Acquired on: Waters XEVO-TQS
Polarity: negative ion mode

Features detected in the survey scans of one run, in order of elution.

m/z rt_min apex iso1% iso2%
157.231 13.97 2.8e6 - -
252.685 13.97 2.7e6 - -
576.276 13.97 2.4e6 - -
203.134 13.97 2.1e6 - -
265.169 13.97 2.1e6 - -
253.133 13.97 2.0e6 - -
196.668 14.01 2.9e6 - -
339.173 14.01 2.5e6 - -
252.749 14.01 2.2e6 - -
292.825 14.01 2.1e6 - -
297.114 14.01 1.9e6 - -
216.322 14.05 3.6e6 - -
116.512 14.05 2.7e6 - -
236.553 14.05 2.4e6 - -
420.855 14.05 2.4e6 - -
135.847 14.05 2.2e6 - -
299.226 14.05 2.0e6 - -
498.951 14.10 2.8e6 - -
374.829 14.10 2.7e6 - -
421.240 14.10 2.4e6 - -
325.409 14.10 2.4e6 - -
232.839 14.10 2.1e6 - -
420.599 14.10 2.1e6 - -
374.893 14.10 1.8e6 - -
176.694 14.14 3.9e6 - -
201.854 14.14 2.5e6 - -
202.814 14.14 2.1e6 - -
179.575 14.14 2.1e6 - -
339.301 14.14 1.8e6 - -
223.044 14.14 1.6e6 - -
201.982 14.19 3.0e6 - -
192.955 14.19 2.3e6 - -
227.334 14.19 1.4e6 - -
219.715 14.23 2.3e6 - -
202.878 14.23 2.3e6 - -
179.639 14.23 2.2e6 - -
295.065 14.23 1.9e6 - -
151.405 14.27 3.0e6 - -
174.517 14.27 2.7e6 - -
201.790 14.27 1.7e6 - -
201.662 14.32 2.9e6 - -
135.719 14.32 2.7e6 - -
256.655 14.32 2.6e6 - -
381.231 14.32 2.5e6 - -
146.475 14.32 2.3e6 - -
264.785 14.32 2.3e6 - -
324.769 14.32 2.1e6 - -
576.468 14.32 2.1e6 - -
118.561 14.32 2.1e6 - -
202.942 14.32 2.1e6 - -
175.285 14.32 2.1e6 - -
498.375 14.32 1.8e6 - -
176.950 14.36 2.7e6 - -
237.257 14.36 2.4e6 - -
118.625 14.36 2.1e6 - -
325.345 14.36 2.0e6 - -
410.997 14.36 2.0e6 - -
240.842 14.36 1.9e6 - -
397.042 14.36 1.6e6 - -
338.725 14.41 3.0e6 - -
380.975 14.41 2.8e6 - -
479.555 14.41 2.3e6 - -
499.143 14.41 1.8e6 - -
310.621 14.45 1.8e6 - -
498.439 14.49 2.7e6 - -
375.085 14.49 2.0e6 - -
220.996 14.49 1.9e6 - -
236.617 14.54 3.4e6 - -
339.109 14.54 2.5e6 - -
76.689 14.54 2.2e6 - -
76.753 14.54 2.2e6 - -
310.749 14.54 2.0e6 - -
375.021 14.54 1.6e6 - -
61.387 14.58 1.3e6 - -
254.478 14.62 1.8e6 - -
77.137 14.71 2.1e6 - -
